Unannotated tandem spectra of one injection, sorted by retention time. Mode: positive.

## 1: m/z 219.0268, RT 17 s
#MZ	intensity
80.9462	62
85.0286	1000
85.0805	46
86.0319	131
98.9238	123
124.0750	123
129.0863	81
132.0573	92
144.1007	231
147.0306	100
159.0666	665
184.9471	73
184.9828	81
210.0361	135
219.0283	181

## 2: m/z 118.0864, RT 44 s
#MZ	intensity
117.9797	64
118.0874	1000
118.1155	54

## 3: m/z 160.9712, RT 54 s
#MZ	intensity
74.9538	91
83.0218	114
83.9519	233
91.9573	114
97.9688	1000
98.9645	123
103.8937	137
113.9345	110
113.9630	534
115.9789	82
118.9454	119
131.9568	128
131.9750	621
132.9664	187
133.9992	87
136.9582	155
141.9588	726
142.9633	224
144.9915	123
145.0349	123
148.9728	64
150.9713	119
154.9594	91
156.9433	78
159.0720	174

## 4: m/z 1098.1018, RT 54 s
#MZ	intensity
103.0779	27
115.0567	19
133.0667	17
140.0489	23
160.0765	1000
161.0789	130
173.0757	17
176.8467	21
177.1019	847
178.0962	48
230.9098	19
315.0062	23
337.0429	18
457.4569	18
509.7820	22
523.9636	21
579.8829	19
592.2231	23
677.9747	17
727.6027	19
840.1600	22
875.7321	29
893.3329	26
922.0025	54
953.1630	23
976.2538	16
1046.9786	23
1049.9070	22

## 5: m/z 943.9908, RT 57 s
#MZ	intensity
349.8629	65
491.8406	90
564.6694	45
572.8264	62
587.0920	56
601.2833	65
618.2040	79
636.6959	51
642.6858	71
648.7540	88
653.2852	68
687.6107	51
699.6339	34
700.5887	56
701.8297	45
740.7298	56
748.7065	62
774.5148	51
791.0439	31
819.9065	56
832.4259	42
849.8782	31
856.7762	90
901.0172	37
941.4565	34
943.9865	1000

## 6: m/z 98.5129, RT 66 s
#MZ	intensity
87.0035	518
96.0111	1000

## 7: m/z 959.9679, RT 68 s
#MZ	intensity
319.9045	114
323.0800	184
363.8032	109
390.8106	134
397.9655	90
418.3748	114
448.7740	134
452.3841	114
461.9010	114
502.7592	149
502.8086	134
563.8313	114
655.9717	114
674.9621	154
687.3376	229
741.0034	194
745.3620	99
764.7290	95
767.7760	90
770.7103	124
840.6936	119
848.7064	104
851.0834	144
870.3705	99
922.0308	353
923.0170	99
958.0228	109
959.9677	1000

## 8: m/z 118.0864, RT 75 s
#MZ	intensity
105.5199	171
118.0857	1000

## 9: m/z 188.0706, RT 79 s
#MZ	intensity
74.9532	82
97.9683	46
105.9323	108
113.9671	151
114.9702	66
117.0594	85
118.0674	282
123.0821	59
131.9767	62
141.9611	92
144.0805	154
146.0583	492
149.9452	66
153.9609	69
159.9682	95
159.9897	59
163.9407	325
163.9654	62
177.9847	75
181.9492	302
188.0729	1000

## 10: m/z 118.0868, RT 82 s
#MZ	intensity
102.0123	55
118.0864	1000

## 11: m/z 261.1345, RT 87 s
#MZ	intensity
93.0703	71
132.1012	307
159.9712	71
169.0004	71
170.1203	71
196.9186	110
198.1189	73
201.0746	58
215.0826	45
218.9936	129
238.8999	58
238.9931	73
239.0412	55
239.1392	79
240.9944	63
244.1173	131
261.1323	1000

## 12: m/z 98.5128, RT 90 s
#MZ	intensity
87.0038	1000
90.9474	163
96.0094	510
97.0057	394

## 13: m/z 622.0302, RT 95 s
#MZ	intensity
113.0967	40
185.9516	68
227.9278	53
244.9813	40
245.9382	50
265.9474	44
268.9304	48
287.9478	44
290.9181	59
326.9316	50
329.9629	44
339.9925	46
344.9855	46
377.4500	53
391.9755	85
393.9796	88
402.4294	46
411.9652	50
414.9785	44
425.9550	42
448.7678	46
477.9852	121
483.8438	48
517.8897	66
540.0112	81
567.1130	42
618.5819	68
622.0298	1000

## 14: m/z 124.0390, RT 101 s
#MZ	intensity
113.9646	122
124.0389	1000

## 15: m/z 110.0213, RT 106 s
#MZ	intensity
77.9978	58
86.0047	69
87.0055	1000
96.0080	233
96.0801	56
97.9970	62
99.0150	304
99.9475	79
105.0146	167
106.0154	29
110.0192	162

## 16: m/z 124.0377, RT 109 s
#MZ	intensity
115.9749	96
120.9985	58
124.0408	1000

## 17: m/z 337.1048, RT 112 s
#MZ	intensity
115.0357	61
189.0784	53
216.8701	41
221.9716	32
229.0808	36
232.0081	46
243.9184	73
250.0239	49
253.0518	58
256.9125	53
272.9442	34
275.8947	46
284.9927	51
287.0764	36
293.9835	63
294.2482	44
295.0686	61
295.8587	63
298.1902	44
300.8484	36
305.8862	49
305.9834	49
306.9292	44
308.9561	73
315.1477	44
335.1331	75
335.1642	73
337.1030	1000

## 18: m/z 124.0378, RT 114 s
#MZ	intensity
114.9701	81
124.0392	1000

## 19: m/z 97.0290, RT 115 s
#MZ	intensity
86.0036	471
87.0034	1000

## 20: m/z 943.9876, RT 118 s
#MZ	intensity
228.0978	137
231.0977	190
235.1180	112
283.0181	132
285.0192	181
307.0097	107
311.2030	122
521.2180	122
542.2460	102
599.5283	127
603.4375	112
608.9464	156
616.2089	107
626.7394	137
632.7938	171
634.5297	102
659.2984	146
675.3712	102
702.8394	112
710.8855	127
712.2863	117
713.3640	107
752.7921	127
765.8396	107
840.4352	176
895.6436	112
923.0266	122
943.9980	1000

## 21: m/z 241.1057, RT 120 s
#MZ	intensity
130.0644	53
132.0142	94
141.0124	60
153.0042	48
176.9902	62
184.0736	64
199.0364	115
200.9927	48
203.9550	34
210.0125	78
221.9956	62
225.1502	32
241.1062	1000

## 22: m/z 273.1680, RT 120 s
#MZ	intensity
99.1174	144
118.9670	135
130.9886	116
155.1104	149
158.9306	88
160.9758	130
169.0516	102
175.1488	126
188.9206	56
205.0050	102
208.9758	153
212.9485	98
215.9846	84
223.9728	98
239.1086	130
251.0802	60
252.1646	93
260.9697	121
261.0373	102
265.0588	51
266.9174	116
273.1661	1000

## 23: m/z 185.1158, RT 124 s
#MZ	intensity
75.0295	53
97.0996	45
114.9742	43
117.9801	65
127.0342	32
143.8986	53
145.9934	32
160.9677	57
161.9400	28
161.9576	28
162.0110	43
163.0053	65
163.1095	122
163.9403	114
167.0272	47
169.0712	47
179.9646	36
181.0172	39
181.1329	43
185.1153	1000

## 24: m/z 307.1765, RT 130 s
#MZ	intensity
107.0747	85
113.0602	1000
114.0498	99
114.0589	104
167.0237	134
178.9440	119
187.0262	149
195.9928	149
198.0853	114
217.9261	55
218.9589	60
219.0218	75
226.9585	60
227.0223	85
228.0486	55
232.8763	60
233.0355	109
234.9494	134
235.0130	85
244.9910	114
247.1446	174
257.1050	119
264.9083	85
265.9026	114
265.9359	144
280.0893	239
286.9501	179

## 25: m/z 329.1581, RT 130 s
#MZ	intensity
113.0685	62
115.0567	39
163.1186	39
164.9825	39
165.0136	34
178.0394	49
178.9840	46
187.0070	37
202.9491	39
203.9036	53
208.9531	37
211.0865	37
219.0764	62
242.0385	32
265.8919	57
266.0304	41
277.2046	57
281.9075	37
286.9434	35
288.0378	46
293.0221	44
303.9160	44
304.8447	35
311.0836	49
315.9100	49
326.9496	39
327.1550	49
329.1568	1000

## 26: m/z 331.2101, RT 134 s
#MZ	intensity
77.0365	31
89.0612	41
113.0052	53
116.9398	34
131.0835	43
142.0892	38
148.8961	65
149.0527	68
197.1176	36
227.1320	41
228.9998	58
240.0225	45
260.0940	34
269.0833	39
272.0730	67
273.1673	43
277.9537	33
282.9715	48
292.9568	45
293.0029	34
294.1567	68
302.1012	34
303.0212	67
306.0259	46
307.2201	41
309.2209	53
329.1894	402
331.2110	1000

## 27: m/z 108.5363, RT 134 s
#MZ	intensity
77.5095	74
90.9027	71
95.0177	119
96.5138	96
98.5126	1000
98.6540	58

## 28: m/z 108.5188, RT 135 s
#MZ	intensity
82.9995	101
87.0050	1000
96.0097	724
98.0061	161

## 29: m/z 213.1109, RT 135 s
#MZ	intensity
125.9911	69
131.9259	74
143.9948	122
149.1277	38
149.9287	56
162.0127	63
165.9541	69
172.9555	137
177.1665	63
184.0536	102
190.9638	43
192.0221	107
195.1333	48
201.0286	119
213.1098	1000

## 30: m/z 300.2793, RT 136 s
#MZ	intensity
93.0306	44
125.1276	72
135.0001	49
143.0034	48
157.0120	48
192.9819	56
205.0067	49
206.0795	48
208.0128	51
209.1521	93
217.9651	42
228.9550	48
229.9557	53
232.0373	42
235.9680	62
249.0946	56
252.0820	49
252.8457	42
260.9597	42
263.7429	81
264.1153	71
264.2334	48
272.0384	44
272.0672	53
283.1321	55
284.2631	46
286.1793	41
300.2809	1000

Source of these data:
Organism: Mus musculus
Mass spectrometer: maXis
This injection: material: serum; treatment: poly I:C, Streptococcus
Dataset: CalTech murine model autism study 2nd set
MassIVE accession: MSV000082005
